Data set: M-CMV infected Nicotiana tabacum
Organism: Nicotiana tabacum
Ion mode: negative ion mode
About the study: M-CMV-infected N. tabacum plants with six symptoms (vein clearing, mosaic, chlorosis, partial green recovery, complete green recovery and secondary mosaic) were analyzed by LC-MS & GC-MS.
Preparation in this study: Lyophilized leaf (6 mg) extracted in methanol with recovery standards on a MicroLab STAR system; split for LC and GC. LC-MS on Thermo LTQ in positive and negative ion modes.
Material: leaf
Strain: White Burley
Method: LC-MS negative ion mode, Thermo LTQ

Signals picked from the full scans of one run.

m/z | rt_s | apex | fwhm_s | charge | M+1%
952.8 | 357 | 1.3e3 | 7 | - | -
947.8 | 357 | 1.3e3 | 4 | - | -
963.8 | 357 | 1.1e3 | 3 | - | -
946.1 | 357 | 1.0e3 | 2 | - | -
214.2 | 357 | 9.9e2 | 5 | - | -
736.8 | 357 | 3.7e3 | 10 | - | -
562.7 | 357 | 3.7e3 | 11 | - | -
491.4 | 357 | 1.6e3 | 2 | - | -
902.7 | 357 | 1.5e3 | 5 | - | -
613.3 | 358 | 2.4e3 | 2 | - | -
581.5 | 358 | 2.0e3 | 5 | - | -
967.4 | 358 | 1.8e3 | 5 | - | -
98.0 | 358 | 1.2e3 | 4 | - | -
113.0 | 358 | 3.5e3 | 34 | - | -
670.7 | 358 | 1.8e3 | 9 | - | -
703.7 | 358 | 1.8e3 | 7 | - | -
338.7 | 358 | 1.1e3 | 4 | - | -
974.0 | 358 | 1.0e3 | 4 | - | -
369.4 | 358 | 9.9e2 | 10 | - | -
868.9 | 358 | 9.7e2 | 7 | - | -
699.6 | 359 | 3.1e3 | 8 | 1 | 72
753.6 | 359 | 3.0e3 | 12 | - | -
888.3 | 359 | 2.4e3 | 3 | - | -
945.6 | 359 | 1.6e3 | 10 | - | -
885.5 | 359 | 1.3e3 | 11 | - | -
391.5 | 359 | 9.1e2 | 5 | - | -
118.0 | 359 | 9.1e2 | 5 | - | -
815.0 | 359 | 1.3e3 | 4 | - | -
620.8 | 359 | 1.3e3 | 4 | - | -
698.5 | 359 | 1.3e3 | 2 | - | -
800.6 | 359 | 9.4e2 | 6 | - | -
337.6 | 359 | 9.1e2 | 3 | - | -
392.4 | 359 | 8.2e2 | 4 | - | -
916.8 | 360 | 4.7e3 | 3 | - | -
757.7 | 360 | 1.4e3 | 17 | - | -
315.2 | 360 | 1.4e3 | 5 | - | -
228.4 | 360 | 1.3e3 | 6 | - | -
798.7 | 360 | 1.3e3 | 3 | - | -
429.3 | 360 | 1.2e3 | 13 | - | -
611.5 | 360 | 8.2e2 | 5 | - | -
